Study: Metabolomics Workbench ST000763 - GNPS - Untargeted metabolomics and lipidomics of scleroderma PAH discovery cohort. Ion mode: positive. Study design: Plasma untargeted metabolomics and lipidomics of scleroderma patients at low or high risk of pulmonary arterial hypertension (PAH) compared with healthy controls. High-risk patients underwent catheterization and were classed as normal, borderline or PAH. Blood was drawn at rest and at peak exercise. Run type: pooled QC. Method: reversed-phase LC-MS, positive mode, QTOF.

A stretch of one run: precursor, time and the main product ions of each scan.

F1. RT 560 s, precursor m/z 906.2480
strong (>30%): 906.251
medium (5-30%): 429.088 355.070
weak (<5%): 341.019 281.050 221.084 295.104 207.032 503.115 489.051

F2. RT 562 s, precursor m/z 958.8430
strong (>30%): 647.502 941.728
medium (5-30%): 649.517 88.114 613.483 623.501 725.649 100.114 577.515 88.077

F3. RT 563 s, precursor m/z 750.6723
strong (>30%): 750.666
medium (5-30%): 88.113
weak (<5%): 549.485 477.396 453.393 451.376 575.503 493.429 651.683 521.457

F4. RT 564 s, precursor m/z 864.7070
strong (>30%): 864.717
medium (5-30%): 591.497 565.481 577.516
weak (<5%): 545.454 847.680 549.485 569.455 597.487 619.526

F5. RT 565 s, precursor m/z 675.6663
strong (>30%): 640.628
medium (5-30%): 360.350 675.665

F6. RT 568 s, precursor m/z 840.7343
strong (>30%): 545.457 823.681 543.441 595.470 597.485
medium (5-30%): 599.503 569.455 547.473 571.474 573.488

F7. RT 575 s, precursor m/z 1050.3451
strong (>30%): 1050.342 88.114
medium (5-30%): 88.076 937.559 795.625 1006.611
weak (<5%): 184.075 100.111

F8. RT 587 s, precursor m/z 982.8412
strong (>30%): 982.829 900.708
medium (5-30%): 924.711 965.738 897.680
weak (<5%): 897.731

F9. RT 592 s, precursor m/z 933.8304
strong (>30%): 851.701
medium (5-30%): 889.689 916.744 875.697 850.703 600.505 639.498 88.114 873.692 613.491

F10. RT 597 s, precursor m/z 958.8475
strong (>30%): 876.710
medium (5-30%): 875.717 941.751

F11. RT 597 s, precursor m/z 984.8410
strong (>30%): 984.840
medium (5-30%): 902.730 899.703 926.721
weak (<5%): 88.113 901.704 88.077 901.738

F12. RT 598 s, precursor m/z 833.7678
strong (>30%): 536.476 574.490 562.491 535.473 560.475 573.487 816.710
medium (5-30%): 548.476 588.507 561.489

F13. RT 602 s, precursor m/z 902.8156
strong (>30%): 902.807
medium (5-30%): 100.113
weak (<5%): 83.087 591.535 899.925 622.486 620.474 624.503 899.841 621.484

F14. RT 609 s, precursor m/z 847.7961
strong (>30%): 574.490 552.506 573.486 550.490 576.506 551.503
medium (5-30%): 830.730 549.487 548.475 575.502

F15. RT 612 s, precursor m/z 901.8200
strong (>30%): 602.515 884.766 601.510 603.524 604.529 600.505
medium (5-30%): 605.540 606.541 628.530 599.500

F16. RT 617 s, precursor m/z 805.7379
strong (>30%): 577.521 549.483 523.458 551.502
medium (5-30%): 184.072

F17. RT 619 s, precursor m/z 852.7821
strong (>30%): 852.777
medium (5-30%): 578.513 579.521 577.505 552.505 553.508 554.511 576.503 555.513 551.498

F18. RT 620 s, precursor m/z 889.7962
strong (>30%): 889.790
medium (5-30%): 601.514 575.499 577.514 871.864 603.528
weak (<5%): 857.746 592.538 59.064 874.798

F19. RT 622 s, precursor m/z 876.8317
strong (>30%): 603.525 577.511 602.522 579.525 576.506 578.521 859.767 575.502
medium (5-30%): 601.519 605.541

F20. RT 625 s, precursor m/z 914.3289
strong (>30%): 914.326
medium (5-30%): 610.870 609.867 611.877 895.866 612.885 592.533
weak (<5%): 613.888 591.531 601.519

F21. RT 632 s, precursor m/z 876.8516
strong (>30%): 577.515 603.530 575.499 579.527
medium (5-30%): 859.771 605.540 265.251 579.090 873.998

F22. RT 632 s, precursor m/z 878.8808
strong (>30%): 579.523 578.519 605.539 604.536 577.515 603.534
medium (5-30%): 576.505 581.539 580.535 861.781

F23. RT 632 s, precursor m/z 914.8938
strong (>30%): 896.878
medium (5-30%): 601.514 614.621 615.533 617.549 264.267 591.537 897.785 627.534 603.533

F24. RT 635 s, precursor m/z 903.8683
strong (>30%): 604.536 602.521 603.533 606.552 601.519 605.550
medium (5-30%): 886.793 630.554 578.522 629.549

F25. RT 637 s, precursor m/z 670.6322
strong (>30%): 371.358 372.361 670.633 370.356
medium (5-30%): 373.365 369.351

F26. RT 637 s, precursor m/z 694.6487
strong (>30%): 579.535 694.644 370.356
medium (5-30%): 371.359 369.352

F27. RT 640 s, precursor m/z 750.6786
strong (>30%): 100.113 369.352 88.114 101.117 102.093
medium (5-30%): 102.129 319.195 83.087 733.680
weak (<5%): 609.515

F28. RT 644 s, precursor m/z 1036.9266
strong (>30%): 1036.924
medium (5-30%): 369.350 651.463 1019.785
weak (<5%): 666.516 1019.818 100.112 665.514 668.525 878.817

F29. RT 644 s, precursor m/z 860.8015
strong (>30%): 860.796 587.536 563.539
medium (5-30%): 561.522 843.765 759.577 565.553 601.521 551.501 575.489

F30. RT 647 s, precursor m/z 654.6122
strong (>30%): 369.351 654.619
medium (5-30%): 367.338

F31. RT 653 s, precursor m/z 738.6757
strong (>30%): 88.078 88.114
medium (5-30%): 703.590 580.545 370.355 433.290 580.527 369.354
weak (<5%): 450.421 685.577

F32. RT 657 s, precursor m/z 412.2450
strong (>30%): 412.249 100.114
medium (5-30%): 88.114 102.130 311.177 83.094

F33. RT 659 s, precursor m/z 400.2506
strong (>30%): 88.113 400.251 383.369
medium (5-30%): 88.077 271.152

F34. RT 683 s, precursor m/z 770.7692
strong (>30%): 770.775 753.748
medium (5-30%): 475.524 184.072 447.493
weak (<5%): 492.551 277.214 305.243 471.489

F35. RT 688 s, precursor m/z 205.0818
strong (>30%): 163.967 169.965 186.993 187.990 170.965 128.955 127.953 122.941
medium (5-30%): 119.979 78.953

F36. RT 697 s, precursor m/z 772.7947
strong (>30%): 772.790 755.763 475.523
medium (5-30%): 184.073 492.549
weak (<5%): 279.232 298.276 643.639 571.618

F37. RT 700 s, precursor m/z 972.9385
strong (>30%): 673.651 675.664
medium (5-30%): 699.667 955.904 671.633 603.533 601.522

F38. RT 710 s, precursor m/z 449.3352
strong (>30%): 449.341 59.063
medium (5-30%): 350.342
weak (<5%): 366.212 88.113

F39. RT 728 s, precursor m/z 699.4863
strong (>30%): 699.493
medium (5-30%): 601.518 579.534

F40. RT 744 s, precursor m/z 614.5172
strong (>30%): 614.517
medium (5-30%): 100.113 579.374 563.343
weak (<5%): 281.016 597.385 597.460 295.030 549.334 266.998

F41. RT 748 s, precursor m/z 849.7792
strong (>30%): 849.772
medium (5-30%): 576.505 550.489 575.504 578.523 552.503 549.486 551.502 604.534
weak (<5%): 577.520

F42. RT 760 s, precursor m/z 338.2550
strong (>30%): 100.113 239.141 88.113 255.142
medium (5-30%): 296.198 84.082 254.186 277.956 83.088 195.077

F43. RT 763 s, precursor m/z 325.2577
strong (>30%): 88.113 325.262
medium (5-30%): 238.155 264.986 223.107 242.185 224.107 84.083 283.176 224.141

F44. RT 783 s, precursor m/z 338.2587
strong (>30%): 100.114 88.113 239.144 296.198
medium (5-30%): 84.083 255.150 212.136 83.087 127.087 255.129

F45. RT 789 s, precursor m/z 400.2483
strong (>30%): 88.113 400.249
medium (5-30%): 88.077 383.284 74.098

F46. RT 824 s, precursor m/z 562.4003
strong (>30%): 562.398
medium (5-30%): 88.114
weak (<5%): 479.261 502.118 88.078 100.112 545.384

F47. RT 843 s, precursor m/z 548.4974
strong (>30%): 475.414 548.505 419.353 149.060
medium (5-30%): 167.070 107.049 531.476 163.111
weak (<5%): 205.123

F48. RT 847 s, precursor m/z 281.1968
strong (>30%): 281.199
medium (5-30%): 239.153 160.989 161.033 127.086 221.048 197.102 84.082 100.974 98.976

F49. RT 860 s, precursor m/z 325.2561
strong (>30%): 88.113
medium (5-30%): 238.156 223.110 264.987 242.185 224.109 283.172 84.082 242.154 208.172

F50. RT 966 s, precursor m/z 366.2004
strong (>30%): 279.093 88.114 366.201
medium (5-30%): 201.046
weak (<5%): 223.108

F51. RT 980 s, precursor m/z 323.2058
strong (>30%): 262.982 323.209
medium (5-30%): 104.993 240.171 159.034 222.121 219.092 159.069 158.967
weak (<5%): 197.129

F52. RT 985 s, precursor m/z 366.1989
strong (>30%): 279.094 88.113 366.201
medium (5-30%): 201.046

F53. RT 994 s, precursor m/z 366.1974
strong (>30%): 279.093 88.113 366.201
medium (5-30%): 201.046
weak (<5%): 223.108

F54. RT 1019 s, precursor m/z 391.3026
strong (>30%): 149.024
medium (5-30%): 167.034 279.160

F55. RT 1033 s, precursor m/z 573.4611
strong (>30%): 573.465
medium (5-30%): 59.063
weak (<5%): 513.194 513.163 455.223 490.255 252.983 261.109

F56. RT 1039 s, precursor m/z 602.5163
strong (>30%): 602.510 88.113
medium (5-30%): 88.077
weak (<5%): 525.218

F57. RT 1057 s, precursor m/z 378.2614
strong (>30%): 279.093 378.267
medium (5-30%): 100.113 257.969 256.964 201.046 295.177 295.213
weak (<5%): 88.113

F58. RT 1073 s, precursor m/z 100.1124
strong (>30%): 55.058 83.088 100.114

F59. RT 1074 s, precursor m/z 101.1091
strong (>30%): 101.111 59.062
medium (5-30%): 56.060 84.090 55.056
weak (<5%): 83.087

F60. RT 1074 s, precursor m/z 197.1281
strong (>30%): 197.130 155.084 113.036
medium (5-30%): 155.974 113.069 82.068 74.096 113.045 141.097
weak (<5%): 88.080
